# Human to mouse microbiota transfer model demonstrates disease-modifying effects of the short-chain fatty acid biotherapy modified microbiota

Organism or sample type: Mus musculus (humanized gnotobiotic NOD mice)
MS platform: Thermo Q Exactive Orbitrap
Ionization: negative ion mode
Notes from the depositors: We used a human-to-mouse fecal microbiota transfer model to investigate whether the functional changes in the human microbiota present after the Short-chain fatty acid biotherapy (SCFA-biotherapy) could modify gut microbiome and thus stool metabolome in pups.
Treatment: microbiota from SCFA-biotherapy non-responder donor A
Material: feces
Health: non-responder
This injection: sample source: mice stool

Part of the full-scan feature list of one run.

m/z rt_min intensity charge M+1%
391.2117 3.99 2.9e6 - -
584.3552 3.99 2.1e6 - -
359.2799 3.99 1.9e6 - -
501.3580 3.99 1.7e6 - -
225.1494 3.99 1.2e6 - -
359.2219 4.01 1.5e6 - -
580.3244 4.02 2.1e6 - -
357.2274 4.02 2.0e6 - -
357.2637 4.02 1.7e6 - -
354.2730 4.02 1.3e6 - -
546.2795 4.04 1.5e6 - -
471.3119 4.05 2.1e6 - -
361.1795 4.05 1.6e6 - -
195.5874 4.05 1.2e6 - -
143.1074 4.07 2.8e6 - -
436.2817 4.07 2.7e6 - -
531.2852 4.07 2.4e6 - -
501.3580 4.08 1.7e6 - -
461.3270 4.08 1.6e6 - -
267.1337 4.08 1.4e6 - -
265.2168 4.10 1.8e6 - -
374.1713 4.11 1.8e6 - -
459.3108 4.11 1.7e6 - -
94.9803 4.11 1.6e6 - -
403.2467 4.11 1.5e6 - -
297.2075 4.11 1.3e6 - -
223.1337 4.11 1.0e6 - -
281.2896 4.13 1.9e6 - -
275.2016 4.13 1.2e6 - -
408.2116 4.14 1.4e6 - -
199.1337 4.16 2.2e6 - -
275.1483 4.16 1.4e6 - -
439.1782 4.16 1.2e6 - -
291.0539 4.16 1.1e6 - -
512.2679 4.17 2.0e6 - -
361.1804 4.17 1.5e6 - -
197.1178 4.17 1.5e6 - -
397.2577 4.17 1.5e6 - -
537.3261 4.17 1.4e6 - -
297.1268 4.17 1.0e6 - -
476.2401 4.19 1.7e6 - -
315.1266 4.19 1.7e6 - -
301.2008 4.19 1.4e6 - -
462.2986 4.19 1.2e6 - -
649.3440 4.20 2.2e6 - -
225.1602 4.20 1.3e6 - -
225.1853 4.20 9.9e5 - -
351.2165 4.22 2.0e6 - -
477.3569 4.22 1.9e6 - -
246.1542 4.22 1.6e6 - -
464.3125 4.22 1.2e6 - -
363.2169 4.23 1.7e6 - -
187.5898 4.23 1.5e6 - -
343.2288 4.23 1.3e6 - -
360.1926 4.23 1.3e6 - -
316.1348 4.25 1.6e6 - -
323.1620 4.25 1.3e6 - -
472.2066 4.25 1.2e6 - -
389.2707 4.26 1.8e6 - -
249.0964 4.26 1.7e6 - -
194.0781 4.26 1.6e6 - -
276.1203 4.26 1.6e6 - -
242.1754 4.26 1.3e6 - -
342.1769 4.26 1.3e6 - -
594.2783 4.28 1.8e6 - -
311.1623 4.28 1.0e6 - -
456.2603 4.29 2.6e6 - -
461.2487 4.29 1.3e6 - -
394.2303 4.31 1.9e6 - -
511.3275 4.31 1.9e6 - -
584.3549 4.31 1.6e6 - -
333.1470 4.31 1.5e6 - -
563.3200 4.31 1.3e6 - -
180.0854 4.31 1.1e6 - -
466.3055 4.34 2.5e6 - -
313.1081 4.34 2.3e6 - -
395.2423 4.34 2.0e6 - -
142.0997 4.34 1.6e6 - -
441.1937 4.34 1.5e6 - -
275.2017 4.34 9.4e5 - -
267.1338 4.35 1.9e6 - -
454.2835 4.35 1.4e6 - -
277.2328 4.35 1.4e6 - -
507.3136 4.35 1.3e6 - -
256.1676 4.35 1.1e6 - -
233.1014 4.37 2.1e6 - -
533.3000 4.37 1.8e6 - -
475.3060 4.37 1.7e6 - -
241.1445 4.37 1.4e6 - -
328.2204 4.38 2.5e6 - -
405.1908 4.38 1.8e6 - -
513.2849 4.38 1.7e6 - -
278.1809 4.38 1.2e6 - -
270.1830 4.38 1.0e6 - -
311.1856 4.38 1.0e6 - -
241.1335 4.40 2.5e6 - -
281.2159 4.40 2.2e6 - -
281.3001 4.40 2.1e6 - -
357.1665 4.40 1.9e6 - -
285.1698 4.40 1.6e6 - -
463.3055 4.40 1.5e6 - -
390.2024 4.41 2.1e6 - -
459.3748 4.41 2.1e6 - -
365.1960 4.41 2.0e6 - -
561.3058 4.43 2.3e6 - -
264.6394 4.43 1.6e6 - -
277.2012 4.43 1.4e6 - -
512.3311 4.43 1.4e6 - -
242.1415 4.43 1.3e6 - -
593.3337 4.44 1.9e6 - -
607.4128 4.44 1.2e6 - -
358.1673 4.44 1.2e6 - -
449.3262 4.46 2.4e6 - -
353.2328 4.46 1.8e6 - -
463.3413 4.46 1.7e6 - -
340.2113 4.46 1.4e6 - -
199.1153 4.46 1.3e6 - -
299.1857 4.46 1.2e6 - -
351.1811 4.46 1.0e6 - -
450.2611 4.47 1.9e6 - -
375.2175 4.47 1.3e6 - -
287.0562 4.47 1.2e6 - -
307.1912 4.47 1.1e6 - -
123.9017 4.47 7.0e5 - -
233.1171 4.49 2.2e6 - -
810.4695 4.49 2.1e6 - -
197.1179 4.49 2.0e6 - -
478.3361 4.49 2.0e6 - -
475.2557 4.49 1.3e6 - -
675.3040 4.50 1.6e6 - -
520.3311 4.50 1.4e6 - -
377.0871 4.50 1.3e6 - -
241.1447 4.52 1.7e6 - -
362.1709 4.52 1.2e6 - -
489.3540 4.53 2.9e6 - -
392.2887 4.53 2.2e6 - -
425.2508 4.53 1.9e6 - -
333.1463 4.53 1.3e6 - -
316.1349 4.53 1.2e6 - -
293.0667 4.55 2.0e6 - -
275.1302 4.55 1.5e6 - -
489.2812 4.55 1.5e6 - -
158.1265 4.55 8.2e5 - -
314.2086 4.58 2.3e6 - -
413.2533 4.58 1.7e6 - -
278.1032 4.58 1.3e6 - -
474.3658 4.60 2.8e6 - -
573.2717 4.60 2.5e6 - -
298.1750 4.60 2.1e6 - -
279.2739 4.60 1.4e6 - -
261.1265 4.60 1.3e6 - -
208.6278 4.60 1.2e6 - -
500.2737 4.60 1.1e6 - -
203.1286 4.61 2.9e6 - -
519.3259 4.61 2.3e6 - -
504.3393 4.61 2.2e6 - -
442.2804 4.61 2.1e6 - -
487.3057 4.61 2.1e6 - -
377.1730 4.61 1.7e6 - -
187.0965 4.61 1.4e6 - -
392.2157 4.61 1.3e6 - -
301.1437 4.63 2.6e6 - -
303.0903 4.63 2.3e6 - -
224.0925 4.63 2.2e6 - -
115.0762 4.63 2.0e6 - -
220.0939 4.63 1.8e6 - -
463.3054 4.63 1.5e6 - -
357.2278 4.63 1.5e6 - -
229.1444 4.63 1.1e6 - -
256.0644 4.64 2.8e6 - -
129.0554 4.64 1.7e6 - -
348.1085 4.64 1.3e6 - -
214.6094 4.66 2.8e6 - -
450.2959 4.66 2.7e6 - -
393.1682 4.66 2.0e6 - -
297.1459 4.66 1.9e6 - -
561.4866 4.66 1.9e6 - -
419.1831 4.66 1.8e6 - -
475.2558 4.66 1.7e6 - -
207.6199 4.66 1.7e6 - -
169.0868 4.66 1.3e6 - -
131.0711 4.66 1.3e6 - -
209.1183 4.66 1.2e6 - -
323.1239 4.66 1.1e6 - -
225.1605 4.66 1.0e6 - -
254.1032 4.66 1.0e6 - -
181.0868 4.66 9.1e5 - -
365.1964 4.67 2.8e6 - -
381.1910 4.67 2.8e6 - -
325.2018 4.67 2.6e6 - -
365.2327 4.67 2.5e6 - -
417.2490 4.67 2.5e6 - -
324.1576 4.67 2.4e6 - -
448.2376 4.67 2.4e6 - -
389.2524 4.67 2.3e6 - -
236.6225 4.67 2.1e6 - -
441.2137 4.67 2.0e6 - -
245.6443 4.67 1.9e6 - -
315.1811 4.67 1.9e6 - -
299.1859 4.67 1.8e6 - -
